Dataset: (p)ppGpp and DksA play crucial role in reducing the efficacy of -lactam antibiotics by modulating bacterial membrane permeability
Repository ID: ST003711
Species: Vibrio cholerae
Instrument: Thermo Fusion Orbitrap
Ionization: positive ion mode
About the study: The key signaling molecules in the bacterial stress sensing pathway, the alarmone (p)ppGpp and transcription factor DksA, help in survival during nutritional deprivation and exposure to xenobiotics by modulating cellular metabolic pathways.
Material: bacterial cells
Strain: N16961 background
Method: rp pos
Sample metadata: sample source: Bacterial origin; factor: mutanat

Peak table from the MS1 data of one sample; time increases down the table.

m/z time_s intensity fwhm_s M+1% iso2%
508.2404 435 2.0e4 5 - -
167.1067 435 1.9e4 153 - -
454.9260 435 1.7e4 7 - -
632.3520 435 1.1e4 11 - -
129.0546 435 7.2e3 59 - -
235.0941 437 1.2e4 9 - -
213.1123 437 6.7e3 9 - -
137.0598 437 5.7e3 44 - -
147.0139 437 5.7e3 59 - -
502.2999 437 5.7e3 7 - -
159.9823 437 5.0e3 11 - -
379.2232 439 3.2e4 5 - -
380.1816 439 3.2e4 9 - -
431.2501 439 1.5e4 11 - -
451.2179 439 1.5e4 7 - -
165.0910 439 1.3e4 23 - -
252.1887 439 5.3e3 12 - -
235.2462 439 4.7e3 23 - -
413.2760 441 1.3e4 16 - -
540.2899 441 1.0e4 7 - -
717.3564 442 2.4e4 5 - -
129.0911 442 2.1e4 410 - -
141.0910 442 1.6e4 16 - -
205.0859 442 1.5e4 208 - -
271.1694 442 8.2e3 9 - -
146.0813 442 6.6e3 41 - -
486.2923 444 1.5e4 7 - -
81.0172 444 6.5e3 25 - -
116.0166 444 6.1e3 34 - -
126.0550 444 5.7e3 55 - -
187.0713 444 4.3e3 12 - -
197.1173 444 4.3e3 12 - -
162.9914 446 4.0e4 66 - -
445.2462 446 2.7e4 11 - -
198.1277 446 1.7e4 7 - -
183.1016 446 1.5e4 41 - -
185.0808 446 1.2e4 36 - -
549.3133 446 6.4e3 12 - -
137.0296 446 5.3e3 11 - -
212.0530 446 5.2e3 21 - -
153.0071 446 4.8e3 18 - -
203.1067 446 4.7e3 16 - -
628.9814 448 3.4e4 5 - -
234.1336 448 3.1e4 5 - -
750.4145 448 2.1e4 7 - -
602.3392 448 1.5e4 7 - -
173.0809 448 1.1e4 9 - -
279.1202 448 7.2e3 14 - -
348.1595 448 4.8e3 14 - -
141.0659 448 4.8e3 30 - -
677.3667 449 4.3e4 7 - -
375.7109 449 2.4e4 7 - -
334.7264 449 2.2e4 14 - -
182.0812 449 1.1e4 9 - -
181.0020 449 6.0e3 32 - -
601.3556 451 1.9e4 7 - -
213.0733 451 1.3e4 21 - -
596.2928 451 1.3e4 11 - -
469.0990 451 6.8e3 99 - -
136.0758 451 5.1e3 18 - -
601.3249 453 4.7e4 5 62 -
460.7580 453 2.7e4 5 - -
430.6029 453 1.7e4 11 63 -
302.2075 453 1.5e4 9 - -
472.7765 453 8.5e3 14 - -
131.1180 453 5.6e3 46 - -
281.2476 453 5.4e3 28 - -
159.0652 455 3.9e4 7 - -
169.0859 455 1.2e4 34 - -
191.0679 455 1.1e4 18 - -
431.2867 455 8.8e3 9 - -
150.0155 455 4.4e3 14 - -
869.9519 456 3.4e4 7 77 -
425.2759 456 3.2e4 7 - -
360.2130 456 3.1e4 14 - -
755.3991 456 2.8e4 5 58 -
540.7879 456 1.6e4 5 - -
345.2579 456 6.8e3 11 - -
605.8146 458 3.9e4 7 71 -
342.2388 458 2.5e4 11 - -
231.1703 458 1.5e4 7 - -
401.2760 458 1.4e4 9 - -
155.0703 458 5.6e3 21 - -
162.9914 460 4.0e4 18 - -
153.0911 460 1.8e4 153 - -
136.1050 460 5.8e3 20 - -
129.0542 460 5.3e3 9 - -
606.6724 460 5.1e3 7 - -
598.8355 462 3.2e4 5 - -
624.8337 462 2.1e4 11 - -
205.0858 462 1.3e4 25 - -
372.1059 462 7.5e3 14 - -
113.0190 462 7.0e3 167 - -
151.0750 462 6.0e3 18 - -
165.0910 464 1.1e4 21 - -
112.1203 464 9.7e3 170 - -
149.1325 464 6.9e3 21 - -
223.0940 464 5.7e3 9 - -
640.4029 465 4.5e4 5 - -
197.0784 465 3.0e4 9 - -
